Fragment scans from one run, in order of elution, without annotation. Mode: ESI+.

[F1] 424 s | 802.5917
Main peaks, > 15 % at m/z 744.5894 802.5854.
Other peaks, ≤ 15 % at m/z 184.0725 185.0782 387.2972 390.2765 413.3032 464.3150 536.3083 603.5365 661.5562 742.5748 784.5534 796.5991.

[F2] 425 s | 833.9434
Main peaks, > 15 % at m/z 184.0728 775.6070.
Other peaks, ≤ 15 % at m/z 185.0745 650.5192 651.5347 774.5139 774.6014 831.9238.

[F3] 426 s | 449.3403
Main peaks, > 15 % at m/z 59.0621 449.3352.
Other peaks, ≤ 15 % at m/z 123.1140 431.4260.

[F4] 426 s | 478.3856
Main peaks, > 15 % at m/z 88.1122 478.3863.

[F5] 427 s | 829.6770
Main peaks, > 15 % at m/z 184.0721 770.4800 829.6780.
Other peaks, ≤ 15 % at m/z 382.1701 631.6469 645.4769 646.4890 649.6334 688.5316 746.5921 769.4565 771.6311 786.5168 811.6813.

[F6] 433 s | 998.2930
Main peaks, > 15 % at m/z 998.2937.
Other peaks, ≤ 15 % at m/z 266.9998 281.0535 297.0809 341.0160 355.0720 371.1042 429.0878 445.1241 503.1034 519.1293 963.2544 981.5638 981.6082.

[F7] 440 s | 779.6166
Main peaks, > 15 % at m/z 387.2908 388.2945 392.2939 393.2966 638.5613.
Other peaks, ≤ 15 % at m/z 294.3148 295.3182 307.2996 308.3043 510.2992 511.3025 637.5544 761.5681 777.0899.

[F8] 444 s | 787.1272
Main peaks, > 15 % at m/z 184.0730.
Other peaks, ≤ 15 % at m/z 124.9995 185.0760 606.5529 627.5238 726.5176 762.5933 762.6332 763.5997 768.6215 769.6473 784.5791 785.0912 785.5880.

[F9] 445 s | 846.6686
Main peaks, > 15 % at m/z 705.5828 788.6182.
Other peaks, ≤ 15 % at m/z 184.0731 661.6111.

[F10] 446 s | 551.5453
Main peaks, > 15 % at m/z 551.5510.
Other peaks, ≤ 15 % at m/z 253.2756 254.2735 264.2667 265.2718 266.2752 267.2794 282.2800 283.2875 284.2826 285.2959 533.5410.

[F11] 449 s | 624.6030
Main peaks, > 15 % at m/z 624.6021.
Other peaks, ≤ 15 % at m/z 59.0629 264.2755 327.2516 353.2583 407.3158 547.4817 548.5354 551.3411 566.5621 589.5394 607.3774 607.5748 622.6187.

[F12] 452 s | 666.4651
Main peaks, > 15 % at m/z 385.2749 497.2731 498.2747 553.3357 554.3401 609.4013 610.4027.
Other peaks, ≤ 15 % at m/z 264.2659 441.2137 442.2135 496.2714 552.3313 649.5237.

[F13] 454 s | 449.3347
Main peaks, > 15 % at m/z 59.0634.
Other peaks, ≤ 15 % at m/z 123.1117.

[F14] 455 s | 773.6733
Main peaks, > 15 % at m/z 184.0733 632.5712.
Other peaks, ≤ 15 % at m/z 111.0920 185.0759 631.5706 755.6484 771.1917.

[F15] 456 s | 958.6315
Main peaks, > 15 % at m/z 663.4538 680.4794.
Other peaks, ≤ 15 % at m/z 495.2660 551.3320 607.3907.

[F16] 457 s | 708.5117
Main peaks, > 15 % at m/z 607.3900 663.4539 708.5114.
Other peaks, ≤ 15 % at m/z 184.0731 383.1461 439.2067 495.2690 551.3320 667.2260.

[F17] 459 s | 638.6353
Main peaks, > 15 % at m/z 337.2726 338.2767 339.2838 340.2928 341.2946 603.5268 621.5346.
Other peaks, ≤ 15 % at m/z 59.0623 264.2400 601.5167 602.5241 602.5840 620.5972 621.3088.

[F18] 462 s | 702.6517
Main peaks, > 15 % at m/z 702.6494.
Other peaks, ≤ 15 % at m/z 59.0620 262.2600 313.2777 339.2914 364.2590 390.2772 561.5255 626.5821 644.5901 684.5367 685.5265 700.1594 700.4281.

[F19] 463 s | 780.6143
Main peaks, > 15 % at m/z 389.3049 392.2925 639.5699.
Other peaks, ≤ 15 % at m/z 184.0723 294.3148 307.3007 361.2749 420.3247 466.3293 512.3160 597.4919 721.4806 762.5789 778.0995.

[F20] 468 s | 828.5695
Main peaks, > 15 % at m/z 184.0723 197.0829 645.4847 769.4791 793.6103 810.6706.
Other peaks, ≤ 15 % at m/z 648.6157 768.4951 768.5372 785.5562 793.6475 793.6684 813.6928 821.6820.

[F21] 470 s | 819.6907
Main peaks, > 15 % at m/z 761.5926 819.6876.
Other peaks, ≤ 15 % at m/z 184.0725 622.6070 630.6130 636.6262 640.6188 640.6561 759.1537 760.5255 760.6169 790.1154 802.6738 802.7159.

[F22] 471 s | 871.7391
Main peaks, > 15 % at m/z 813.6830.
Other peaks, ≤ 15 % at m/z 184.0732 301.1423 302.1435 591.4944 592.4961 593.4982 784.5629 811.0481 811.6698 812.5622.

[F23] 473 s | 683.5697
Main peaks, > 15 % at m/z 610.4053 666.4639 683.5637.
Other peaks, ≤ 15 % at m/z 59.0609 497.2722 498.2644 498.3057 553.3349 554.3439 609.4040 647.6125 665.4578 665.6432 666.5750.

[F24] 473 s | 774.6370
Main peaks, > 15 % at m/z 633.5815 774.6277.
Other peaks, ≤ 15 % at m/z 184.0724 772.1569.

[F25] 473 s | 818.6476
Main peaks, > 15 % at m/z 760.5839 818.6511.
Other peaks, ≤ 15 % at m/z 184.0723 185.0777 186.0733 633.5919 637.6150 638.6418 656.6378 677.5463 759.5409 762.6026 815.9925 816.0299.

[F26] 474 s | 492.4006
Main peaks, > 15 % at m/z 102.1269 410.4361 492.4033.
Other peaks, ≤ 15 % at m/z 60.0806 71.0867 149.0226 279.1575 391.3000.

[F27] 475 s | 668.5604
Main peaks, > 15 % at m/z 385.2749 668.5563.
Other peaks, ≤ 15 % at m/z 266.2845 293.2286 651.5345.

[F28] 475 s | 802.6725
Main peaks, > 15 % at m/z 184.0727 622.6124 640.6255.
Other peaks, ≤ 15 % at m/z 185.0774 219.1736 220.1776 284.2924 356.3529 604.5986 660.6099 661.6069 744.5944 749.4706 800.0615.

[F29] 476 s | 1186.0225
Main peaks, > 15 % at m/z 591.4960 617.5116 1186.0172.
Other peaks, ≤ 15 % at m/z 616.5570.

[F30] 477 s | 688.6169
Main peaks, > 15 % at m/z 339.2902 341.3064 342.3099 343.3123 386.2780 387.2812 389.3054 653.5477 671.5586.
Other peaks, ≤ 15 % at m/z 311.2391 312.2405 313.2460 315.2686 385.2745.

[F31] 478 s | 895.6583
Main peaks, > 15 % at m/z 301.1412 617.5125 895.6655.
Other peaks, ≤ 15 % at m/z 615.5410 808.5825 835.6584 837.6283.

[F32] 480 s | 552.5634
Main peaks, > 15 % at m/z 268.3000 534.5569 552.5714.
Other peaks, ≤ 15 % at m/z 264.2657 282.2805 284.2925 286.3104 476.2334 496.2737 517.5046 534.5126 535.4941 535.5381 535.5628.

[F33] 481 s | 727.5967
Main peaks, > 15 % at m/z 686.4456 727.6003.
Other peaks, ≤ 15 % at m/z 59.0627 327.2147 411.3525 645.5210 645.5661 665.5059 665.5386 667.5034 667.5221 685.4279 686.4776 692.5674.

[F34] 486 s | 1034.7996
Main peaks, > 15 % at m/z 624.5060 637.5167 638.5223 643.5280 644.5305 1017.7636.
Other peaks, ≤ 15 % at m/z 282.2795 283.2812 296.2943 413.2669 414.2673 623.4997 652.5349 753.4818.

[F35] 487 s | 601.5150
Main peaks, > 15 % at m/z 313.2752 314.2761 327.2887 328.2916 566.5243 601.5231.
Other peaks, ≤ 15 % at m/z 123.1196 299.2577 300.2673 310.2444 341.3031 342.3120 584.4814 584.5338.

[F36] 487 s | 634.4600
Main peaks, > 15 % at m/z 616.6132 634.4561.
Other peaks, ≤ 15 % at m/z 133.0896 250.2487 264.2706 268.2767 287.2312 291.2276 599.5180 617.4175 617.4351 617.4551 617.5491 617.6104.

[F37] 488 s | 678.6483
Main peaks, > 15 % at m/z 381.2978 407.3125 573.4914 661.5533 678.6464.
Other peaks, ≤ 15 % at m/z 59.0623 263.2336 379.2886 383.3268 405.2986 409.3335 580.5408 601.5140 661.4474.

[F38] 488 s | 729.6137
Main peaks, > 15 % at m/z 729.6155.
Other peaks, ≤ 15 % at m/z 59.0632 338.2728 407.3109 408.3199 455.3371 456.3542 551.4931 552.4940 552.5192 552.5402 588.5542 628.6097 667.4690.

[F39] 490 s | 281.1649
Main peaks, > 15 % at m/z 149.0222 150.0262 151.0275 207.0916 281.1649.
Other peaks, ≤ 15 % at m/z 65.0373 93.0347 94.0342 121.0312 122.0336 123.0327 205.0864 206.0877 239.1421.

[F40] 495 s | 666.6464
Main peaks, > 15 % at m/z 341.3055 342.3096 343.3122 364.2916 365.2956 369.3043 393.2975 407.3150 547.4683 561.4852 575.5025 631.5607 648.6304 649.5692.

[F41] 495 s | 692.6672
Main peaks, > 15 % at m/z 413.2657 414.2702 692.6641.
Other peaks, ≤ 15 % at m/z 59.0627 301.1419 302.1441 313.2727 395.3162 421.3342 573.4778 573.4976 577.5215 657.5725 675.5845.

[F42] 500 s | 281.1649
Main peaks, > 15 % at m/z 149.0225 150.0255 151.0280 207.0891 281.1635.
Other peaks, ≤ 15 % at m/z 58.0770 93.0339 121.0289 122.0327 123.0338 205.0841 206.0871.

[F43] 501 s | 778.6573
Main peaks, > 15 % at m/z 743.6234 778.6490.
Other peaks, ≤ 15 % at m/z 184.0735 221.0447 296.2957 385.2768 387.2824 473.3338 479.3763 637.5367 713.5887 725.6049 761.6368 761.6755.

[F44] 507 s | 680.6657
Main peaks, > 15 % at m/z 381.3001 383.3167 407.3167 409.3328 495.2672 551.3286 575.5045 607.3910 663.4553 680.6592.
Other peaks, ≤ 15 % at m/z 59.0629 439.2055 547.4729 604.6042.

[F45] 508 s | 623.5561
Main peaks, > 15 % at m/z 264.2688 265.2729 605.6078.
Other peaks, ≤ 15 % at m/z 252.2682 253.2718 282.2799 283.2829 575.5991 587.5952 605.5421.

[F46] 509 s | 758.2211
Main peaks, > 15 % at m/z 281.0517 758.2224.
Other peaks, ≤ 15 % at m/z 147.0649 184.0728 207.0314 221.0845 266.9980 295.1010 326.9654 341.0163 355.0715 415.0387 429.0894 503.1091.

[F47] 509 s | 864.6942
Main peaks, > 15 % at m/z 806.5723.
Other peaks, ≤ 15 % at m/z 184.0727 681.6324 782.5599 805.6166.

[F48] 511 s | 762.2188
Main peaks, > 15 % at m/z 184.0716 762.2191.
Other peaks, ≤ 15 % at m/z 185.0733 281.0517 283.0468 284.0532 285.0509 343.0211 430.0969 431.0838 432.0948 433.0914 505.1187 507.1008.

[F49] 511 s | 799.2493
Main peaks, > 15 % at m/z 799.2484.
Other peaks, ≤ 15 % at m/z 59.0630 149.0233 184.0709 391.2789 392.2885 652.5422 658.5917 740.4856 740.5739 761.5886 781.5650 781.6849 790.5543.

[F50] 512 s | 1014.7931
Main peaks, > 15 % at m/z 282.2789 310.3097 635.5388 1014.7885.
Other peaks, ≤ 15 % at m/z 391.2927 578.5203 592.5375 604.5349 607.5004 704.5562 746.5080 774.5607 838.6927 997.8003.

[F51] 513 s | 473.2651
Main peaks, > 15 % at m/z 59.0635 413.2727 473.2693.
Other peaks, ≤ 15 % at m/z 88.1115 195.0609 195.0728 200.0582 414.2474 415.2952.

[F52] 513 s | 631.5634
Main peaks, > 15 % at m/z 262.2548 263.2561 264.2670 265.2756 281.2666 333.1730 613.6127.
Other peaks, ≤ 15 % at m/z 250.2479 280.2670 287.2335 333.1835 356.3187 601.5837 629.5956.

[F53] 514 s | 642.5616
Main peaks, > 15 % at m/z 369.2990 642.5711.
Other peaks, ≤ 15 % at m/z 329.2553 341.3059 383.3193 397.3313 523.4606 537.4856 537.5054 551.5135 593.5981 607.5448 607.5699 625.5698.

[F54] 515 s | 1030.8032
Main peaks, > 15 % at m/z 651.5330 1030.7930.
Other peaks, ≤ 15 % at m/z 282.2783 380.2573 575.5070 577.5306 579.5432 603.5333 623.5045 935.5801 995.7698 1013.7638 1013.8095 1027.4744.

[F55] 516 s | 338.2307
Main peaks, > 15 % at m/z 59.0629 60.0827.
Other peaks, ≤ 15 % at m/z 60.0651 88.1140 121.0957 205.0867 278.1961 279.1588 280.0897 321.3133.

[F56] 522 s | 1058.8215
Main peaks, > 15 % at m/z 310.3092 651.5322.
Other peaks, ≤ 15 % at m/z 281.0511 356.0660 430.2628 431.2717 605.5603 650.5068 652.5447 748.4813 748.5062 749.4901 1041.7882.

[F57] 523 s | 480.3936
Main peaks, > 15 % at m/z 88.1125 89.1163 480.3969.
Other peaks, ≤ 15 % at m/z 165.0901 167.9934 223.0727 339.2805 372.9755 462.2479 462.4045 463.3774 463.4024 463.4407 478.8541.

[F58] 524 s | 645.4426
Main peaks, > 15 % at m/z 645.4460.
Other peaks, ≤ 15 % at m/z 197.0849 263.2554 265.2670 345.1714 383.3269 401.2248 557.5153 589.3817 589.4086 610.5706 627.6105 628.4294 643.3989.

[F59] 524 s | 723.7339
Main peaks, > 15 % at m/z 59.0627 551.3270 607.3916 663.4570 706.5083.
Other peaks, ≤ 15 % at m/z 88.1112 425.3575 439.2003 495.2713 603.5359 604.5300 608.5751 636.6379 664.4597.

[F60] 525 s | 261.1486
Main peaks, > 15 % at m/z 98.9759 98.9864 99.9758 140.0005 141.0105 158.9928 201.0599 244.1213 244.1820.
Other peaks, ≤ 15 % at m/z 159.0347.

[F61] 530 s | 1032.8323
Main peaks, > 15 % at m/z 577.5196 605.5511 1032.8240.
Other peaks, ≤ 15 % at m/z 341.3110 579.5357 653.5497 937.5662 967.6008 997.7872 1015.6610 1015.7548 1015.7965 1015.8347 1015.8551.

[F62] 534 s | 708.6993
Main peaks, > 15 % at m/z 409.3313 411.3458 575.5027 603.5368 708.6918.
Other peaks, ≤ 15 % at m/z 59.0627 263.2350 407.3155 435.3474 437.3659 632.6352 650.6500 691.5884 706.4537.

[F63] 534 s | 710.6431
Main peaks, > 15 % at m/z 59.0617 409.3246 410.3353 411.3378 412.3585 436.3499 437.3489 577.5169 604.5333 605.5445 633.6365 651.6573 708.4332.
Other peaks, ≤ 15 % at m/z 407.3188.

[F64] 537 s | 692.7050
Main peaks, > 15 % at m/z 301.1386 302.1465 413.2670 414.2697 577.5225 692.7000.
Other peaks, ≤ 15 % at m/z 59.0625 657.6625 674.6573 675.4490 675.4940 675.5815 675.6312 675.6863.

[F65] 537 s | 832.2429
Main peaks, > 15 % at m/z 355.0690 832.2440.
Other peaks, ≤ 15 % at m/z 147.0635 184.0727 207.0288 221.0831 266.9999 281.0515 295.1022 341.0191 415.0397 429.0854 503.1059 577.1249.

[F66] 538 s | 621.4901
Main peaks, > 15 % at m/z 621.4872.
Other peaks, ≤ 15 % at m/z 59.0631 526.2209 561.5185 585.5894 586.5461 603.5800 603.5908 603.6155 604.3881 604.4592 604.5044 604.5894 604.6293.

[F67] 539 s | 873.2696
Main peaks, > 15 % at m/z 184.0720 873.2708.
Other peaks, ≤ 15 % at m/z 59.0628 185.0745 573.4849 815.6870 856.5950.

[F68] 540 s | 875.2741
Main peaks, > 15 % at m/z 875.2689.
Other peaks, ≤ 15 % at m/z 59.0627 184.0750 185.0730 601.5080 623.4962 623.5206 689.6324 690.6448 690.6735 788.6096 815.5056 817.6275 840.5501.

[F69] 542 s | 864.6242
Main peaks, > 15 % at m/z 575.5037 806.5697 829.7282 864.6243.
Other peaks, ≤ 15 % at m/z 184.0725 547.4730 549.4855 573.4897 577.5291 591.4971 593.5190 601.5209 811.7201 847.7366.

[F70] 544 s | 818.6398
Main peaks, > 15 % at m/z 184.0730 760.5862.
Other peaks, ≤ 15 % at m/z 185.0774 186.0758 633.5692 801.6960.

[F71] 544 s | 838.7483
Main peaks, > 15 % at m/z 184.0723 547.4744 549.4891 551.5031 653.5502 761.5127 773.5423 780.5466 791.5487 803.7056 821.7227 838.7405.
Other peaks, ≤ 15 % at m/z 521.4553 523.4728.

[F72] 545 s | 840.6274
Main peaks, > 15 % at m/z 782.5681 840.6273.
Other peaks, ≤ 15 % at m/z 184.0723 550.4970 551.5009 567.4634 653.5729 655.5621 677.6426 699.5385 763.5168 775.5447 793.5592 805.7516.

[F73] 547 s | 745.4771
Main peaks, > 15 % at m/z 599.4994 601.5095 745.4733.
Other peaks, ≤ 15 % at m/z 88.1132 184.0698 272.9243 337.2759 601.5438 604.5293 604.5579 625.5251 685.4215 727.6802 728.5524.

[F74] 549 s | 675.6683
Main peaks, > 15 % at m/z 360.3523 640.6290.
Other peaks, ≤ 15 % at m/z 658.6420 675.6660.

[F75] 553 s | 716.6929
Main peaks, > 15 % at m/z 59.0623 716.6934.
Other peaks, ≤ 15 % at m/z 699.6038 714.4111.

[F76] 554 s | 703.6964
Main peaks, > 15 % at m/z 703.6996.
Other peaks, ≤ 15 % at m/z 184.0719 339.2827 343.2616 640.6379 657.6553 685.5605 685.6234 685.6656 685.7023.

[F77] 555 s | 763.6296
Main peaks, > 15 % at m/z 184.0732 463.3752 464.3855 465.3988 466.3968 491.4109 492.4144 573.4883 574.4946 576.5076 602.5275 681.6261 746.6365.
Other peaks, ≤ 15 % at m/z 520.4449.

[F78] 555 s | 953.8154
Main peaks, > 15 % at m/z 279.1598 640.6290 675.6719.
Other peaks, ≤ 15 % at m/z 59.0631 149.0223 205.0857 360.3629 638.5904 639.6366 658.6174 658.6431 675.5529 846.5432 895.7437.

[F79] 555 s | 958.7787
Main peaks, > 15 % at m/z 301.1409 680.6218 958.7830.
Other peaks, ≤ 15 % at m/z 663.4492 680.4723.

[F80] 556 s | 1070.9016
Main peaks, > 15 % at m/z 413.2677 680.6211 1070.8931.
Other peaks, ≤ 15 % at m/z 414.2792 607.3850 663.4577 680.4712 680.4988 1012.8401.

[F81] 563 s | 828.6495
Main peaks, > 15 % at m/z 645.4859 769.4802 828.6553.
Other peaks, ≤ 15 % at m/z 149.1327 184.0736 577.5185 623.5015 783.6349 810.6844 811.6302.

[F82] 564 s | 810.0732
Main peaks, > 15 % at m/z 184.0740 795.6379.
Other peaks, ≤ 15 % at m/z 88.1140 185.0776 550.4809 626.6013 627.5361 728.7268 749.5104 749.6312 750.4941 777.6413 795.6000 795.6664.

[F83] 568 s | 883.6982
Main peaks, > 15 % at m/z 88.1129 796.6329.
Other peaks, ≤ 15 % at m/z 88.0771 89.0724 89.1170 197.0803 601.5314 817.5979 824.6543.

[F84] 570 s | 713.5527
Main peaks, > 15 % at m/z 713.5510.
Other peaks, ≤ 15 % at m/z 197.0802 237.1133 411.3472 412.3510 439.3814 440.3836 468.4147 495.4354 496.4456 552.5081 580.5381 681.5283 695.5381.

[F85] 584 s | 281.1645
Main peaks, > 15 % at m/z 149.0224 150.0257 151.0277 207.0916 281.1677.
Other peaks, ≤ 15 % at m/z 93.0342 94.0395 121.0286 122.0303 123.0342 205.0852 206.0877.

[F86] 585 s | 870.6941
Main peaks, > 15 % at m/z 571.4680 572.4760 573.4807 574.4896 575.4965 597.4886 598.4913 599.4960 853.7225.
Other peaks, ≤ 15 % at m/z 261.2193 600.5120 601.5092 835.7147 867.9634.

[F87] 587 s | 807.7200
Main peaks, > 15 % at m/z 184.0725 807.7190.
Other peaks, ≤ 15 % at m/z 59.0627 185.0758 521.4576 549.4892 804.9755.

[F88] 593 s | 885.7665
Main peaks, > 15 % at m/z 885.7609.
Other peaks, ≤ 15 % at m/z 59.0625 868.7285 882.8477 882.9090 882.9460.

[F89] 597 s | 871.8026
Main peaks, > 15 % at m/z 571.4735 572.4771 573.4876 574.4906 575.5039 576.5068 599.5041 600.5070 854.7328.
Other peaks, ≤ 15 % at m/z 263.2378 598.4930 602.5220 836.7241 868.9757.

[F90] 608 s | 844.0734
Main peaks, > 15 % at m/z 573.5040 575.4831 807.8583 811.7825 825.8007 825.8517.
Other peaks, ≤ 15 % at m/z 573.4787 727.7371 811.8086.

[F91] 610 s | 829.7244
Main peaks, > 15 % at m/z 573.4873 829.7260.
Other peaks, ≤ 15 % at m/z 261.2206 313.2713 499.4547 517.4708 549.4863 551.4968 575.4960 577.5113 601.5204 646.5049 770.4852 811.7162.

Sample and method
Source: Mus musculus
This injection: health: muscular dystrophy model; genotype: mdx/mTR mutant; method: positive mode; material: tibialis anterior skeletal muscle
Title: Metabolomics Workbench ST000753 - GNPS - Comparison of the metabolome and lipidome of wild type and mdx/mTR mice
